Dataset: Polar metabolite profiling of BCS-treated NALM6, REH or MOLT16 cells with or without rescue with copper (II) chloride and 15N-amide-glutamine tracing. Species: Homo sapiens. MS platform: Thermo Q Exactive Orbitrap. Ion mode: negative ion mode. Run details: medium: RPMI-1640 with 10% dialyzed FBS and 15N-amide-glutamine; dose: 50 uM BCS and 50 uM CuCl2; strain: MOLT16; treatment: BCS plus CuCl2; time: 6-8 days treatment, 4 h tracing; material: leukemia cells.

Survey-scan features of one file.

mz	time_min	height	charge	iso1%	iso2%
395.756	6.28	5.1e5	-	-	-
226.997	6.28	5.0e5	-	-	-
112.006	6.28	3.7e5	-	-	-
293.176	6.28	2.7e5	-	-	-
394.876	6.28	2.2e5	-	-	-
197.482	6.30	1.1e6	-	-	-
368.010	6.30	6.4e5	-	-	-
199.992	6.30	6.0e5	-	-	-
306.962	6.30	5.3e5	-	-	-
75.009	6.30	4.5e5	-	-	-
148.045	6.30	4.4e5	-	-	-
259.971	6.33	7.2e5	-	-	-
200.999	6.33	6.0e5	-	-	-
123.010	6.33	5.8e5	-	-	-
201.998	6.33	4.9e5	-	-	-
257.936	6.33	4.4e5	-	-	-
306.967	6.35	1.3e6	-	-	-
395.946	6.35	8.7e5	-	-	-
394.916	6.35	8.4e5	-	-	-
395.168	6.35	2.2e6	-	-	-
258.089	6.35	1.6e6	-	-	-
395.995	6.35	1.1e6	-	-	-
390.038	6.35	1.1e6	-	-	-
427.941	6.35	1.0e6	-	-	-
587.996	6.35	1.0e6	-	-	-
164.019	6.35	8.6e5	-	-	-
262.984	6.35	7.7e5	-	-	-
336.020	6.35	6.6e5	-	-	-
260.969	6.35	5.9e5	-	-	-
242.177	6.35	5.0e5	-	-	-
337.014	6.35	4.7e5	-	-	-
257.871	6.37	2.1e6	-	-	-
98.743	6.38	2.4e6	-	-	-
395.181	6.38	1.2e6	-	-	-
307.004	6.38	9.7e5	-	-	-
152.986	6.38	9.1e5	-	-	-
306.843	6.38	7.2e5	-	-	-
812.921	6.40	2.2e6	1	45	-
87.884	6.40	1.5e6	-	-	-
83.014	6.40	1.2e6	-	-	-
277.990	6.40	1.1e6	-	-	-
261.975	6.40	9.5e5	-	-	-
88.107	6.40	4.7e5	-	-	-
120.058	6.40	3.2e5	-	-	-
245.972	6.42	1.3e6	-	-	-
258.091	6.43	1.7e6	1	18	16
106.042	6.43	1.2e6	-	-	-
108.005	6.43	6.4e5	-	-	-
122.026	6.43	5.9e5	-	-	-
117.021	6.43	5.9e5	-	-	-
206.991	6.43	5.3e5	-	-	-
283.265	6.43	4.3e5	-	-	-
144.003	6.43	4.1e5	-	-	-
381.990	6.45	4.0e5	-	-	-
139.025	6.47	6.3e5	-	-	-
259.971	6.47	5.6e5	-	-	-
168.014	6.47	5.0e5	-	-	-
247.978	6.47	3.0e5	-	-	-
394.753	6.49	1.7e6	-	-	-
306.967	6.49	1.0e6	-	-	-
262.989	6.49	7.1e5	-	-	-
307.129	6.49	4.5e5	-	-	-
396.177	6.49	4.0e5	-	-	-
426.955	6.50	7.1e5	-	-	-
395.046	6.50	5.7e5	-	-	-
372.959	6.50	3.8e5	-	-	-
293.176	6.50	3.6e5	-	-	-
154.996	6.50	3.6e5	-	-	-
151.995	6.50	3.5e5	-	-	-
147.016	6.50	3.0e5	-	-	-
170.021	6.50	2.9e5	-	-	-
277.018	6.50	2.5e5	-	-	-
202.988	6.52	5.7e5	-	-	-
137.106	6.52	4.3e5	-	-	-
110.026	6.55	4.4e5	-	-	-
86.025	6.55	2.7e5	-	-	-
259.096	6.55	1.6e5	-	-	-
588.992	6.57	2.4e5	-	-	-
88.004	6.57	6.1e5	-	-	-
123.011	6.57	4.5e5	-	-	-
132.058	6.57	4.1e5	-	-	-
235.978	6.57	3.3e5	-	-	-
199.019	6.57	3.2e5	-	-	-
310.977	6.57	3.0e5	-	-	-
167.990	6.60	4.7e5	-	-	-
205.975	6.60	4.5e5	-	-	-
182.996	6.60	4.5e5	-	-	-
379.979	6.60	4.5e5	-	-	-
98.025	6.60	4.1e5	-	-	-
243.991	6.60	3.7e5	-	-	-
115.005	6.60	3.6e5	-	-	-
294.994	6.60	3.3e5	-	-	-
291.975	6.60	2.9e5	-	-	-
306.840	6.60	2.8e5	-	-	-
353.008	6.60	1.9e5	-	-	-
409.044	6.61	1.9e6	-	-	-
277.944	6.61	1.7e6	-	-	-
365.995	6.61	6.1e5	-	-	-
337.014	6.61	3.6e5	-	-	-
321.985	6.62	1.2e6	-	-	-
217.021	6.62	1.1e6	-	-	-
108.005	6.62	6.5e5	-	-	-
164.019	6.62	5.3e5	-	-	-
154.049	6.62	4.9e5	-	-	-
286.920	6.62	4.0e5	-	-	-
396.002	6.62	3.7e5	-	-	-
154.995	6.62	3.5e5	-	-	-
392.038	6.62	3.3e5	-	-	-
98.994	6.62	3.3e5	-	-	-
378.970	6.62	3.2e5	-	-	-
352.016	6.64	3.1e5	-	-	-
209.031	6.64	2.1e5	-	-	-
128.037	6.67	1.3e6	-	-	-
87.996	6.67	6.0e5	-	-	-
319.003	6.67	5.4e5	-	-	-
129.032	6.67	4.2e5	-	-	-
168.014	6.67	3.3e5	-	-	-
151.995	6.67	2.4e5	-	-	-
353.975	6.67	2.4e5	-	-	-
196.041	6.67	1.8e5	-	-	-
625.950	6.69	1.1e6	-	-	-
409.045	6.69	9.0e5	-	-	-
394.760	6.69	2.0e6	-	-	-
391.034	6.69	1.8e6	-	-	-
395.180	6.69	1.5e6	-	-	-
594.979	6.69	1.5e6	1	18	-
153.993	6.69	1.1e6	-	-	-
152.986	6.69	1.0e6	-	-	-
395.941	6.69	8.6e5	-	-	-
395.015	6.69	8.0e5	-	-	-
277.996	6.69	7.4e5	-	-	-
257.873	6.69	6.9e5	-	-	-
306.971	6.69	6.5e5	-	-	-
316.040	6.69	6.3e5	-	-	-
246.024	6.69	5.9e5	-	-	-
258.095	6.69	5.5e5	-	-	-
306.845	6.69	3.8e5	-	-	-
395.046	6.69	3.8e5	-	-	-
394.900	6.69	3.3e5	-	-	-
257.960	6.69	3.0e5	-	-	-
200.014	6.69	2.1e5	-	-	-
257.952	6.69	1.8e5	-	-	-
229.978	6.72	4.5e5	-	-	-
86.025	6.72	2.5e5	-	-	-
261.990	6.72	2.2e5	-	-	-
172.027	6.72	2.2e5	-	-	-
245.972	6.74	9.3e5	-	-	-
641.945	6.74	7.3e5	-	-	-
106.997	6.74	1.2e6	-	-	-
132.058	6.74	5.2e5	-	-	-
124.053	6.74	3.4e5	-	-	-
115.042	6.74	2.7e5	-	-	-
156.003	6.74	2.4e5	-	-	-
153.993	6.77	1.3e6	-	-	-
277.944	6.77	1.0e6	-	-	-
307.004	6.77	4.8e5	-	-	-
372.958	6.77	3.7e5	-	-	-
74.025	6.77	3.5e5	-	-	-
189.993	6.77	2.7e5	-	-	-
395.758	6.77	2.5e5	-	-	-
126.021	6.77	2.3e5	-	-	-
142.016	6.77	2.3e5	-	-	-
261.990	6.77	2.2e5	-	-	-
307.126	6.77	1.8e5	-	-	-
321.001	6.77	1.7e5	-	-	-
95.014	6.77	1.6e5	-	-	-
395.166	6.79	9.6e5	-	-	-
394.916	6.79	4.2e5	-	-	-
395.023	6.79	3.5e5	-	-	-
353.008	6.79	1.9e5	-	-	-
258.023	6.79	1.9e5	-	-	-
626.953	6.81	2.9e5	-	-	-
82.041	6.81	1.9e5	-	-	-
395.946	6.83	7.7e5	-	-	-
321.986	6.83	5.1e5	-	-	-
307.010	6.83	1.6e5	-	-	-
307.132	6.83	1.6e5	-	-	-
368.010	6.84	3.2e5	-	-	-
123.017	6.84	1.8e5	-	-	-
115.042	6.86	2.7e5	-	-	-
170.021	6.89	2.1e5	-	-	-
258.976	6.89	2.0e5	-	-	-
303.046	6.89	1.6e5	-	-	-
627.948	6.89	1.5e5	-	-	-
416.948	6.91	1.3e6	-	-	-
167.990	6.91	2.2e5	-	-	-
258.000	6.91	1.7e5	-	-	-
166.056	6.91	1.6e5	-	-	-
395.758	6.93	2.0e5	-	-	-
243.990	6.93	1.6e5	-	-	-
391.034	6.94	1.3e6	-	-	-
246.024	6.94	9.9e5	-	-	-
316.040	6.94	7.8e5	1	22	-
584.978	6.94	5.8e5	-	-	-
297.884	6.94	3.9e5	-	-	-
286.920	6.94	3.2e5	-	-	-
295.885	6.94	3.1e5	-	-	-
271.036	6.94	2.3e5	-	-	-
306.971	6.94	2.2e5	-	-	-
396.174	6.94	2.1e5	-	-	-
588.991	6.94	1.7e5	-	-	-
436.046	6.94	1.6e5	-	-	-
338.959	6.94	1.5e5	-	-	-
307.126	6.94	1.5e5	-	-	-
394.916	6.96	2.3e5	-	-	-
123.011	6.96	3.3e5	-	-	-
172.959	6.96	3.0e5	-	-	-
115.078	6.96	2.5e5	-	-	-
199.023	6.96	2.0e5	-	-	-
217.021	6.99	1.8e6	1	11	-
187.023	6.99	6.5e5	-	-	-
154.005	6.99	2.2e5	-	-	-
363.018	6.99	2.0e5	-	-	-
275.029	6.99	1.9e5	-	-	-
278.013	6.99	1.8e5	-	-	-
555.021	7.01	1.5e6	-	-	-
553.006	7.01	5.7e5	-	-	-
726.995	7.01	1.8e6	-	-	-
395.167	7.01	3.9e5	-	-	-
84.333	7.01	3.9e5	-	-	-
192.025	7.01	3.0e5	-	-	-
161.011	7.01	2.0e5	-	-	-
228.994	7.01	1.6e5	-	-	-
72.993	7.01	1.5e5	-	-	-
75.009	7.04	8.1e5	-	-	-
780.949	7.04	5.5e5	1	26	-
417.951	7.04	2.2e5	-	-	-
155.011	7.04	2.1e5	-	-	-
184.962	7.04	2.0e5	-	-	-
199.172	7.04	1.6e5	-	-	-
112.006	7.04	1.5e5	-	-	-
381.990	7.04	1.5e5	-	-	-
394.748	7.06	1.5e5	-	-	-
157.125	7.08	4.3e5	-	-	-
132.058	7.08	4.2e5	-	-	-
171.069	7.08	2.1e5	-	-	-
148.053	7.08	1.8e5	-	-	-
349.015	7.10	3.8e5	-	-	-
277.010	7.11	1.1e6	-	-	-
537.011	7.11	1.1e6	1	20	-
316.040	7.11	6.1e5	-	-	-
226.998	7.11	4.3e5	-	-	-
395.168	7.11	3.9e5	-	-	-
556.024	7.11	3.9e5	-	-	-
261.011	7.11	3.5e5	-	-	-
286.920	7.11	3.4e5	-	-	-
277.019	7.11	3.2e5	-	-	-
143.109	7.11	3.2e5	-	-	-
297.883	7.11	2.3e5	-	-	-
141.019	7.11	2.1e5	-	-	-
161.037	7.11	1.8e5	-	-	-
274.998	7.11	1.8e5	-	-	-
289.038	7.11	1.5e5	-	-	-
233.016	7.11	1.5e5	-	-	-
116.073	7.13	1.2e6	-	-	-
201.027	7.13	6.4e5	-	-	-
727.998	7.13	6.3e5	1	70	-
347.027	7.13	2.4e5	-	-	-
154.982	7.13	2.2e5	-	-	-
213.089	7.13	1.7e5	-	-	-
114.058	7.16	2.2e6	-	-	-
323.063	7.16	1.7e6	1	8	-
122.087	7.16	1.1e6	-	-	-
337.042	7.16	9.6e5	1	9	-
246.024	7.16	9.3e5	-	-	-
335.044	7.16	6.1e5	-	-	-
395.174	7.16	5.3e5	-	-	-
261.043	7.16	3.4e5	-	-	-
307.049	7.16	3.2e5	-	-	-
189.005	7.16	2.9e5	-	-	-
254.016	7.16	2.8e5	-	-	-
295.886	7.16	2.6e5	-	-	-
381.049	7.16	2.4e5	-	-	-
527.026	7.16	2.3e5	-	-	-
288.918	7.16	1.9e5	-	-	-
362.054	7.16	1.8e5	-	-	-
554.009	7.16	1.6e5	-	-	-
112.014	7.16	1.5e5	-	-	-
365.036	7.18	1.9e6	1	11	-
71.014	7.18	8.8e5	-	-	-
347.037	7.18	4.2e5	-	-	-
100.004	7.18	1.9e5	-	-	-
273.977	7.21	5.7e5	1	18	-
132.058	7.21	5.5e5	-	-	-
139.991	7.21	3.4e5	-	-	-
277.944	7.21	3.0e5	-	-	-
150.069	7.21	3.0e5	-	-	-
156.014	7.21	2.8e5	-	-	-
257.996	7.21	2.1e5	-	-	-
352.972	7.21	1.9e5	-	-	-
139.053	7.21	1.8e5	-	-	-
221.031	7.21	1.6e5	-	-	-
386.974	7.23	2.5e5	-	-	-
365.016	7.23	5.2e5	-	-	-
378.989	7.23	4.4e5	1	27	-
333.047	7.23	3.8e5	-	-	-
141.021	7.23	3.5e5	-	-	-
121.042	7.23	3.4e5	-	-	-
171.069	7.23	2.5e5	-	-	-
133.042	7.23	2.4e5	-	-	-
229.959	7.23	2.3e5	-	-	-
169.063	7.23	2.3e5	-	-	-
427.055	7.23	2.2e5	-	-	-
774.961	7.23	2.2e5	-	-	-
426.071	7.23	2.0e5	-	-	-
129.057	7.23	1.8e5	-	-	-
213.080	7.23	1.7e5	-	-	-
246.031	7.23	1.6e5	-	-	-
313.105	7.23	1.6e5	-	-	-
368.983	7.23	1.5e5	-	-	-
207.024	7.23	1.5e5	-	-	-
271.058	7.23	1.5e5	-	-	-
365.010	7.25	3.6e5	-	-	-
351.012	7.25	2.0e6	1	15	11
177.042	7.25	1.3e6	-	-	-
153.069	7.25	4.7e5	-	-	-
241.021	7.27	1.2e6	1	13	5
557.019	7.27	7.1e5	1	21	-
385.090	7.27	3.4e5	1	23	-
452.042	7.27	2.4e5	-	-	-
579.002	7.27	2.3e5	-	-	-
289.057	7.27	2.1e5	-	-	-
439.047	7.27	1.7e5	-	-	-
121.001	7.28	2.2e6	-	-	-
335.063	7.28	1.9e6	1	12	-
111.022	7.28	1.7e6	-	-	-
165.998	7.28	1.6e6	-	-	-
275.022	7.28	1.4e6	1	8	-
249.062	7.28	1.4e6	1	9	-
146.048	7.28	1.3e6	-	-	-
167.006	7.28	1.2e6	-	-	-
207.052	7.28	1.1e6	-	-	-
431.095	7.28	1.1e6	1	19	-
142.016	7.28	1.1e6	-	-	-
247.028	7.28	9.8e5	-	-	-
140.001	7.28	9.5e5	-	-	-
518.964	7.28	9.4e5	1	22	-
158.016	7.28	8.4e5	-	-	-
217.036	7.28	7.9e5	-	-	-
120.072	7.28	7.4e5	-	-	-
275.042	7.28	6.9e5	-	-	-
197.032	7.28	6.8e5	-	-	-
203.021	7.28	6.3e5	-	-	-
362.043	7.28	6.2e5	-	-	-
174.042	7.28	6.0e5	-	-	-
256.047	7.28	6.0e5	-	-	-
231.052	7.28	5.9e5	-	-	-
291.009	7.28	5.6e5	-	-	-
155.048	7.28	5.6e5	-	-	-
165.068	7.28	5.5e5	-	-	-
123.058	7.28	5.5e5	-	-	-
247.047	7.28	5.2e5	-	-	-
287.042	7.28	5.2e5	-	-	-
141.021	7.28	5.1e5	-	-	-
291.037	7.28	5.0e5	-	-	-
407.065	7.28	5.0e5	-	-	-
293.177	7.28	4.8e5	-	-	-
151.053	7.28	4.8e5	-	-	-
187.026	7.28	4.4e5	-	-	-
730.991	7.28	4.2e5	-	-	-
133.016	7.28	4.1e5	-	-	-
307.068	7.28	3.9e5	-	-	-
288.976	7.28	3.9e5	-	-	-
76.012	7.28	3.8e5	-	-	-
293.052	7.28	3.7e5	-	-	-
291.054	7.28	3.7e5	-	-	-
393.050	7.28	3.6e5	-	-	-
235.047	7.28	3.6e5	-	-	-
292.012	7.28	3.5e5	-	-	-
245.031	7.28	3.4e5	-	-	-
322.998	7.28	3.4e5	-	-	-
199.026	7.28	3.3e5	-	-	-
333.028	7.28	3.3e5	-	-	-
319.049	7.28	3.2e5	-	-	-
273.062	7.28	3.2e5	-	-	-
116.037	7.28	3.1e5	-	-	-
122.009	7.28	3.1e5	-	-	-
447.060	7.28	3.0e5	-	-	-
192.053	7.28	3.0e5	-	-	-
193.037	7.28	2.9e5	-	-	-
303.084	7.28	2.8e5	-	-	-
413.085	7.28	2.8e5	-	-	-
342.095	7.28	2.7e5	-	-	-
305.052	7.28	2.6e5	-	-	-
140.037	7.28	2.6e5	-	-	-
204.053	7.28	2.6e5	-	-	-
504.082	7.28	2.5e5	-	-	-
302.053	7.28	2.4e5	-	-	-
169.016	7.28	2.2e5	-	-	-
292.068	7.28	2.2e5	-	-	-
381.032	7.28	2.1e5	-	-	-
389.054	7.28	2.1e5	-	-	-
255.063	7.28	2.0e5	-	-	-
423.060	7.28	2.0e5	-	-	-
91.250	7.28	2.0e5	-	-	-
405.048	7.28	1.8e5	-	-	-
257.031	7.28	1.8e5	-	-	-
273.026	7.28	1.8e5	-	-	-
377.054	7.28	1.8e5	-	-	-
571.016	7.28	1.8e5	-	-	-
